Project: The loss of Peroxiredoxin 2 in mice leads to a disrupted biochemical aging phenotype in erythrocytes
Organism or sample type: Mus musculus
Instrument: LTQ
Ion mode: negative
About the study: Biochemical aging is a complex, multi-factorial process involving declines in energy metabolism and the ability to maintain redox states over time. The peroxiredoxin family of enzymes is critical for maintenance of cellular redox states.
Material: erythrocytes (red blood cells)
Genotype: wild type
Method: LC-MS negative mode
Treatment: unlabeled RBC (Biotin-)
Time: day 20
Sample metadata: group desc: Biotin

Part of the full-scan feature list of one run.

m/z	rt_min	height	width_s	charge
419.0	5.26	2.6e4	2	1
397.3	5.26	2.1e4	2	-
327.1	5.26	1.7e4	2	-
329.3	5.26	1.5e4	7	-
297.3	5.27	6.1e4	3	1
296.4	5.27	2.9e4	3	-
250.4	5.27	2.7e4	2	-
358.9	5.27	2.4e4	3	-
357.0	5.27	1.9e4	3	-
225.2	5.28	4.0e4	2	-
332.4	5.28	1.8e4	4	-
339.4	5.28	1.4e4	3	-
426.2	5.28	1.7e5	2	-
275.1	5.28	2.2e4	4	-
272.4	5.28	1.6e4	3	-
818.2	5.28	1.4e4	4	1
150.2	5.28	1.4e4	5	-
213.2	5.29	2.9e7	2	1
427.9	5.29	4.4e5	2	1
258.9	5.29	2.0e5	2	-
328.2	5.29	4.6e4	2	-
273.3	5.29	4.3e4	2	-
449.2	5.29	1.5e4	3	-
349.4	5.29	1.5e4	3	-
234.4	5.29	1.4e4	3	-
129.2	5.29	1.4e4	5	-
356.1	5.29	1.3e4	4	-
393.0	5.29	1.3e4	2	-
475.2	5.29	1.3e4	4	-
545.8	5.29	1.3e4	3	-
338.2	5.30	2.5e4	6	-
315.3	5.30	1.7e4	2	-
532.2	5.30	1.5e4	2	-
559.7	5.30	1.4e4	3	1
338.9	5.31	1.2e5	3	-
299.3	5.31	1.1e5	2	-
277.2	5.31	1.1e5	2	1
267.2	5.31	1.6e4	2	-
399.1	5.31	4.4e4	2	1
359.3	5.31	2.8e4	2	-
460.6	5.31	2.0e4	1	-
385.2	5.32	9.1e4	2	1
409.4	5.32	5.1e4	3	1
383.0	5.32	2.6e4	3	-
456.3	5.32	2.2e4	2	1
175.1	5.32	2.1e4	9	-
384.5	5.32	2.1e4	2	-
373.9	5.32	1.7e4	4	-
309.3	5.32	1.4e4	4	-
311.2	5.33	1.4e5	2	1
324.4	5.33	1.5e4	2	-
233.3	5.33	1.4e4	2	-
423.4	5.33	1.4e4	3	-
239.3	5.34	3.5e4	2	1
284.5	5.34	1.4e4	4	-
254.4	5.34	1.8e7	2	1
253.5	5.34	6.1e6	2	-
509.3	5.34	1.1e6	1	1
508.4	5.34	7.4e5	1	-
300.2	5.34	1.0e5	2	-
506.5	5.34	7.3e4	2	-
353.3	5.34	4.0e4	1	1
468.0	5.34	2.9e4	2	-
421.3	5.34	2.4e4	2	1
105.2	5.34	2.1e4	9	-
416.4	5.34	1.9e4	2	-
352.2	5.34	1.7e4	3	-
435.1	5.34	1.6e4	2	-
298.5	5.34	1.5e4	3	-
379.3	5.34	1.3e4	2	-
252.5	5.35	1.1e6	2	-
507.5	5.35	4.2e5	1	-
251.5	5.35	2.3e5	2	-
250.6	5.35	7.1e4	2	-
467.1	5.35	3.2e4	2	-
249.5	5.35	3.1e4	2	-
505.3	5.35	2.4e4	2	-
765.5	5.35	2.1e4	11	-
532.5	5.35	1.3e4	4	-
795.3	5.35	1.3e4	2	-
227.3	5.36	1.7e6	1	1
291.3	5.36	7.3e4	2	1
481.3	5.36	4.4e4	3	-
497.4	5.36	1.6e4	3	-
483.2	5.36	1.6e4	2	1
272.5	5.36	1.6e4	2	-
454.9	5.36	1.5e4	2	-
248.3	5.36	1.3e4	3	-
301.3	5.37	1.6e5	2	1
277.2	5.37	1.0e5	2	1
325.2	5.38	1.7e5	2	1
386.7	5.38	6.6e4	2	1
106.4	5.38	6.3e4	1	-
437.4	5.38	1.4e4	4	-
568.2	5.38	4.2e4	2	1
293.2	5.38	2.6e4	8	1
323.3	5.38	1.4e4	2	-
544.2	5.39	9.7e4	2	1
425.2	5.39	1.7e4	3	-
355.0	5.39	1.4e4	4	-
619.4	5.40	3.1e4	1	1
366.5	5.40	1.6e4	2	-
402.4	5.40	1.4e4	2	-
555.4	5.40	1.3e4	2	1
489.4	5.40	1.5e4	1	-
457.2	5.40	1.5e4	2	-
403.4	5.41	7.0e4	16	-
270.4	5.41	6.8e4	1	-
366.9	5.41	5.3e4	1	-
271.4	5.41	3.3e4	2	-
429.3	5.41	1.8e4	2	-
398.6	5.41	1.7e4	3	-
259.1	5.41	1.5e4	3	-
875.8	5.41	1.3e4	3	-
507.3	5.41	1.3e4	5	-
399.1	5.42	1.3e4	4	-
241.3	5.42	7.2e5	3	1
327.3	5.42	2.9e5	1	1
343.2	5.42	4.6e4	2	-
513.3	5.42	2.1e4	2	1
417.4	5.42	1.3e4	6	-
481.3	5.43	5.0e5	1	1
601.2	5.43	1.3e4	3	-
303.3	5.43	1.5e6	1	1
279.3	5.43	1.5e6	1	1
339.3	5.43	1.0e5	2	1
348.6	5.43	2.5e4	1	-
394.3	5.43	2.5e4	2	1
439.3	5.44	2.7e4	1	1
400.7	5.44	2.4e4	3	1
760.6	5.44	2.3e4	12	1
315.3	5.44	1.9e4	1	-
330.6	5.45	6.3e4	2	-
267.4	5.46	8.9e4	2	1
329.3	5.46	7.4e4	2	-
509.4	5.46	2.2e4	2	-
489.3	5.47	3.4e5	2	1
285.6	5.47	2.8e5	1	-
346.4	5.47	6.3e4	16	1
221.3	5.47	5.5e4	2	1
229.3	5.47	4.0e4	2	1
184.1	5.47	2.5e4	16	-
406.4	5.47	2.0e4	2	-
286.5	5.48	8.7e5	1	1
284.5	5.48	4.3e4	2	-
301.2	5.48	3.8e4	3	-
522.3	5.48	2.1e4	1	1
305.3	5.48	1.3e5	2	1
764.5	5.48	3.9e4	12	-
255.3	5.49	9.5e6	2	1
510.3	5.49	1.7e5	3	-
512.0	5.49	1.5e5	2	1
534.2	5.49	1.0e5	3	-
106.3	5.49	6.0e4	6	-
727.0	5.49	2.0e4	2	-
381.3	5.49	2.0e4	4	-
402.3	5.49	2.0e4	2	-
302.1	5.49	1.8e4	2	-
584.0	5.49	1.6e4	3	-
560.6	5.49	1.5e4	5	-
473.3	5.50	1.6e6	2	1
534.8	5.50	2.5e5	2	1
113.1	5.50	2.6e4	30	-
404.4	5.50	2.4e4	16	-
183.2	5.50	1.9e4	21	-
422.8	5.50	1.8e4	2	-
232.3	5.51	1.0e5	3	1
439.4	5.51	3.3e4	2	-
243.3	5.51	1.9e4	2	-
460.7	5.52	2.1e4	4	-
281.3	5.52	3.4e6	1	1
564.0	5.52	2.3e4	1	-
536.7	5.52	2.2e4	3	-
423.1	5.52	2.1e4	1	-
405.5	5.52	2.0e4	14	-
632.6	5.52	1.9e4	2	1
789.5	5.52	1.7e4	7	-
537.7	5.52	1.4e4	4	-
106.9	5.53	9.6e4	15	-
297.3	5.53	4.6e4	5	-
359.3	5.53	2.6e4	2	-
562.7	5.53	1.6e4	3	-
269.3	5.54	3.2e5	2	1
331.3	5.54	2.9e5	2	1
351.3	5.54	2.2e5	3	1
246.2	5.54	3.8e4	2	-
447.5	5.54	2.1e4	15	-
461.3	5.54	6.2e4	4	1
151.1	5.54	2.0e4	20	-
718.6	5.54	1.6e4	7	-
302.5	5.55	4.6e5	1	1
301.5	5.55	1.0e5	1	-
759.6	5.55	3.4e4	13	-
300.5	5.55	2.6e4	2	-
810.3	5.55	2.0e4	8	1
248.2	5.56	2.7e5	2	1
445.4	5.56	1.1e5	16	1
406.5	5.56	2.0e4	7	-
307.3	5.57	8.7e4	2	1
832.6	5.57	4.9e4	10	-
794.1	5.57	2.8e4	7	1
646.6	5.57	2.1e4	5	1
524.3	5.57	4.3e4	2	1
339.3	5.57	3.1e4	2	-
205.2	5.58	6.3e5	2	1
345.3	5.58	2.3e5	16	-
500.3	5.59	1.0e5	2	1
314.5	5.59	2.7e4	2	-
295.3	5.59	1.7e4	4	-
313.4	5.59	1.3e4	2	-
834.4	5.59	2.8e4	7	-
808.0	5.60	5.5e4	4	1
857.1	5.60	3.6e4	4	-
159.1	5.60	2.2e4	35	-
517.5	5.60	1.3e4	8	-
394.3	5.61	1.8e4	2	-
844.3	5.61	1.3e4	2	-
311.4	5.61	3.7e4	2	-
379.8	5.62	5.0e4	2	-
402.4	5.62	5.0e4	2	-
378.8	5.62	4.6e4	4	-
416.3	5.62	3.0e4	3	-
847.1	5.62	1.8e4	4	-
722.5	5.62	1.8e4	3	-
440.3	5.62	1.4e4	3	-
641.5	5.62	1.3e4	1	-
318.6	5.63	2.9e7	2	1
637.4	5.63	6.7e6	2	1
636.4	5.63	3.8e6	2	-
634.6	5.63	3.0e5	2	-
315.7	5.63	9.9e4	3	-
106.2	5.63	4.2e4	1	-
650.3	5.63	4.1e4	2	1
660.0	5.63	4.0e4	4	-
378.4	5.63	3.6e4	3	-
742.6	5.63	2.2e4	3	-
603.6	5.63	2.1e4	1	-
377.1	5.63	2.0e4	3	-
528.4	5.63	1.9e4	2	-
525.4	5.63	1.8e4	2	-
228.1	5.63	1.6e4	2	-
480.5	5.63	1.5e4	2	-
471.3	5.63	1.5e4	3	-
723.5	5.63	1.5e4	3	1
386.6	5.63	1.4e4	3	-
546.3	5.63	1.3e4	1	-
317.8	5.63	8.6e6	2	-
635.7	5.63	9.7e5	3	-
316.7	5.63	8.9e5	2	-
364.3	5.63	5.0e5	2	1
363.3	5.63	1.3e5	2	-
500.3	5.63	7.9e4	1	1
532.0	5.63	4.5e4	2	-
377.9	5.63	2.8e4	1	-
338.2	5.63	2.5e4	2	-
772.4	5.63	2.0e4	6	-
418.3	5.63	1.8e4	3	-
273.3	5.63	1.7e4	4	-
573.8	5.63	1.7e4	1	-
417.4	5.63	1.4e4	2	-
505.7	5.63	1.3e4	4	-
664.3	5.64	3.6e4	1	1
415.3	5.64	1.9e4	4	-
380.4	5.64	1.6e4	4	-
818.3	5.64	1.6e4	5	-
820.2	5.65	2.7e4	16	-
602.2	5.65	2.5e5	2	1
834.9	5.65	3.3e4	3	1
476.3	5.65	1.4e4	2	1
859.9	5.65	1.3e4	4	-
283.3	5.66	6.1e6	2	1
567.0	5.66	3.0e5	2	1
601.5	5.66	7.2e4	3	-
857.1	5.67	7.1e4	10	-
842.1	5.67	6.5e4	10	-
446.4	5.67	4.4e4	39	1
329.0	5.67	4.0e4	3	-
794.2	5.67	2.8e4	8	-
381.1	5.67	1.4e4	2	-
808.0	5.67	4.8e4	9	1
349.3	5.68	1.8e4	2	-
406.9	5.68	1.7e4	3	-
776.5	5.68	1.4e4	3	-
403.4	5.69	6.5e4	38	-
172.4	5.69	3.5e4	38	-
858.1	5.69	2.3e4	9	-
445.4	5.69	1.1e5	39	-
309.4	5.69	7.8e4	2	1
496.7	5.69	5.9e4	2	1
513.7	5.69	1.7e4	3	-
856.0	5.70	1.3e5	10	-
496.9	5.70	6.7e4	3	1
453.3	5.70	3.2e4	2	1
514.6	5.70	2.0e4	2	-
469.2	5.70	2.0e4	2	-
496.0	5.70	1.9e4	2	-
514.1	5.70	1.9e4	2	-
528.6	5.70	1.8e4	2	1
527.4	5.70	1.6e4	2	-
843.1	5.71	3.3e4	8	-
834.4	5.72	9.3e4	8	1
219.2	5.73	1.5e5	2	1
359.4	5.73	1.3e4	15	-
355.2	5.73	2.4e4	2	1
855.3	5.73	2.1e4	5	-
334.6	5.74	3.7e4	2	1
617.9	5.74	2.4e4	2	-
339.4	5.74	2.2e4	5	1
333.5	5.75	2.2e4	29	-
478.3	5.75	1.6e4	3	-
528.3	5.76	3.3e4	2	-
293.3	5.76	2.6e4	3	1
777.0	5.77	6.5e4	9	-
873.6	5.77	5.3e4	39	-
593.9	5.77	3.3e4	2	1
452.3	5.77	2.1e4	2	1
580.1	5.77	1.8e4	2	1
282.4	5.77	1.3e4	34	-
522.0	5.77	1.3e4	2	-
245.2	5.78	5.0e4	2	1
297.4	5.78	3.4e4	3	-
406.6	5.78	2.1e4	20	-
443.3	5.78	2.0e4	4	-
859.1	5.78	1.8e4	3	-
778.1	5.79	3.5e4	9	1
332.4	5.79	3.3e4	24	-
299.4	5.79	1.7e4	4	-
738.5	5.80	2.1e4	9	1
198.2	5.80	1.5e4	53	-
331.3	5.81	1.2e5	29	-
107.0	5.81	8.3e4	12	-
836.3	5.81	2.6e4	14	1
617.9	5.81	2.1e4	2	1
330.6	5.81	2.0e4	3	-
786.5	5.81	1.8e4	7	1
604.0	5.81	1.6e4	2	1
478.3	5.82	5.8e4	2	1
874.6	5.82	4.1e4	40	-
763.1	5.82	3.8e4	11	-
717.5	5.82	2.5e4	39	-
175.1	5.82	1.7e4	35	-
710.8	5.82	1.7e4	2	1
761.6	5.82	1.4e4	33	-
404.4	5.82	2.5e4	37	-
774.7	5.82	1.3e4	8	1
124.1	5.83	4.7e4	40	-
559.5	5.83	2.6e4	38	-
580.1	5.84	1.9e4	3	-
405.5	5.84	1.7e4	22	-
594.1	5.85	2.3e4	2	1
279.3	5.85	1.5e4	40	-
346.4	5.86	6.1e4	38	-
350.7	5.87	8.6e4	2	1
349.6	5.87	2.2e4	2	-
649.7	5.87	1.6e4	35	-
459.5	5.87	1.6e4	5	-
281.3	5.88	4.0e4	39	-
163.2	5.88	1.8e4	57	-
436.4	5.88	1.7e4	2	1
810.4	5.89	2.6e5	7	1
760.6	5.89	2.5e4	35	-
860.7	5.89	1.4e4	9	-
838.4	5.90	1.8e4	7	1
524.7	5.90	1.4e4	2	-
570.0	5.91	1.6e4	2	-
311.4	5.92	1.1e5	2	1
835.8	5.92	2.5e4	10	-
250.3	5.92	1.3e4	9	-
473.9	5.94	4.4e4	2	-
789.5	5.94	2.7e4	24	-
835.4	5.94	1.3e4	3	-
837.0	5.95	1.6e4	2	-
875.6	5.96	2.6e4	39	-
833.6	5.96	5.5e4	21	-
788.5	5.96	1.6e4	13	-
399.0	5.96	1.3e4	6	-
106.0	5.97	2.4e4	3	-
884.9	5.97	1.6e4	3	-
166.1	5.98	1.9e4	55	-
596.1	5.98	1.6e4	3	1
184.1	5.99	3.1e4	53	-
135.1	5.99	1.8e4	48	-
560.6	5.99	1.4e4	37	-
648.7	6.00	3.0e4	34	-
646.7	6.00	1.8e4	24	-
859.6	6.00	1.3e4	5	-
106.7	6.01	9.9e4	28	-
480.4	6.01	8.0e4	2	1
541.9	6.01	3.0e4	3	1
367.4	6.01	2.3e4	4	1
339.3	6.01	1.9e4	2	1
569.9	6.01	6.9e4	2	1
556.0	6.01	5.2e4	2	1
759.6	6.01	3.4e4	34	-
500.0	6.01	2.3e4	2	-
885.5	6.02	6.6e4	8	1
859.1	6.02	1.8e4	11	1
832.6	6.03	1.0e5	9	-
858.5	6.03	1.5e4	4	-
345.4	6.06	2.3e5	38	-
